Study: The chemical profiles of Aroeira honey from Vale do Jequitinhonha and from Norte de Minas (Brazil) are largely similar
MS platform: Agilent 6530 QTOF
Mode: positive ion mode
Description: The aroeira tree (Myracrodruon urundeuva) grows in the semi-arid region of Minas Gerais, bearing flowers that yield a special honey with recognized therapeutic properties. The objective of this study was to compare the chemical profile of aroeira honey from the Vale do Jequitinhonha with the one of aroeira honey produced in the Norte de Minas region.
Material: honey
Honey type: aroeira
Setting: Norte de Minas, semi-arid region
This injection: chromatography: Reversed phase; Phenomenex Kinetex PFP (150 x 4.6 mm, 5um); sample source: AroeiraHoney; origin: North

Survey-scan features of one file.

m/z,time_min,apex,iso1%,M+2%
245.100,8.64,1.2e3,-,-
287.103,8.65,3.7e3,15,-
431.179,8.65,1.7e3,-,-
340.164,8.65,1.1e3,-,-
118.918,8.66,2.5e3,-,-
280.144,8.66,1.8e3,-,-
203.073,8.66,1.6e3,-,-
347.124,8.67,3.7e3,30,-
293.147,8.67,1.2e3,-,-
151.112,8.67,1.2e3,-,-
451.149,8.67,1.1e3,-,-
405.165,8.68,4.7e3,26,-
267.120,8.68,1.4e3,-,-
127.038,8.68,1.3e3,-,-
455.154,8.69,1.4e3,-,-
283.110,8.69,1.3e3,-,-
275.147,8.70,5.1e3,-,-
256.108,8.70,3.9e3,-,-
149.059,8.70,2.0e3,-,-
123.101,8.70,1.9e3,-,-
279.160,8.70,1.5e3,-,-
107.073,8.71,2.8e3,-,-
158.060,8.71,2.3e3,-,-
353.303,8.71,1.6e3,-,-
315.154,8.71,1.6e3,-,-
304.130,8.71,1.5e3,-,-
303.144,8.71,1.2e3,-,-
349.138,8.72,1.6e3,-,-
108.080,8.72,1.6e3,-,-
217.107,8.72,1.2e3,-,-
161.060,8.73,1.4e3,-,-
211.087,8.74,4.1e3,18,-
271.109,8.75,2.6e3,-,-
290.179,8.75,1.2e3,-,-
158.155,8.75,1.1e3,-,-
232.135,8.75,2.7e3,-,-
121.100,8.75,1.1e3,-,-
111.044,8.76,1.2e3,-,-
140.956,8.76,1.1e3,-,-
499.143,8.77,3.8e3,29,-
355.070,8.77,1.6e3,-,-
170.997,8.77,1.3e3,-,-
223.060,8.77,1.1e3,-,-
152.982,8.77,1.1e3,-,-
345.043,8.77,1.1e3,-,-
155.154,8.78,3.1e3,-,-
263.137,8.78,1.4e3,-,-
347.120,8.79,2.9e3,-,-
376.098,8.79,1.9e3,-,-
153.136,8.79,1.4e3,-,-
445.798,8.80,1.7e3,39,-
265.025,8.80,1.4e3,-,-
347.082,8.80,1.1e3,-,-
123.116,8.80,3.9e3,-,-
271.084,8.80,1.7e3,-,-
211.151,8.80,1.5e3,-,-
329.171,8.80,1.5e3,-,-
169.122,8.81,5.0e3,-,-
151.112,8.81,3.4e3,-,-
187.133,8.81,2.3e3,-,-
305.069,8.81,1.9e3,-,-
422.228,8.81,1.4e3,-,-
129.102,8.81,1.2e3,-,-
295.037,8.81,1.1e3,-,-
376.197,8.81,1.1e3,-,-
465.187,8.81,1.1e3,-,-
157.120,8.81,1.0e3,-,-
279.067,8.82,4.1e3,-,-
224.118,8.82,2.5e3,-,-
225.079,8.82,2.1e3,-,-
447.226,8.82,2.0e3,-,-
281.064,8.82,1.7e3,-,-
139.112,8.82,1.4e3,-,-
204.072,8.83,3.4e3,-,-
109.101,8.83,3.0e3,-,-
629.283,8.83,2.0e3,-,-
273.119,8.83,1.9e3,-,-
409.172,8.83,1.6e3,-,-
295.042,8.83,1.4e3,-,-
195.068,8.83,1.2e3,-,-
133.102,8.83,1.1e3,-,-
209.115,8.84,4.4e3,-,-
407.140,8.84,3.4e3,25,-
341.068,8.84,2.1e3,-,-
290.158,8.84,1.2e3,-,-
351.100,8.84,1.1e3,-,-
166.123,8.85,2.2e3,-,-
629.189,8.85,2.1e3,-,-
210.962,8.85,1.8e3,-,-
307.152,8.85,1.3e3,-,-
264.980,8.86,3.9e3,-,-
254.952,8.86,3.7e3,-,-
225.035,8.86,3.2e3,-,-
205.028,8.86,2.9e3,-,-
193.017,8.86,2.2e3,-,-
583.133,8.86,2.1e3,-,-
207.031,8.86,1.7e3,-,-
371.082,8.86,1.5e3,-,-
387.148,8.86,1.5e3,-,-
635.108,8.86,1.3e3,-,-
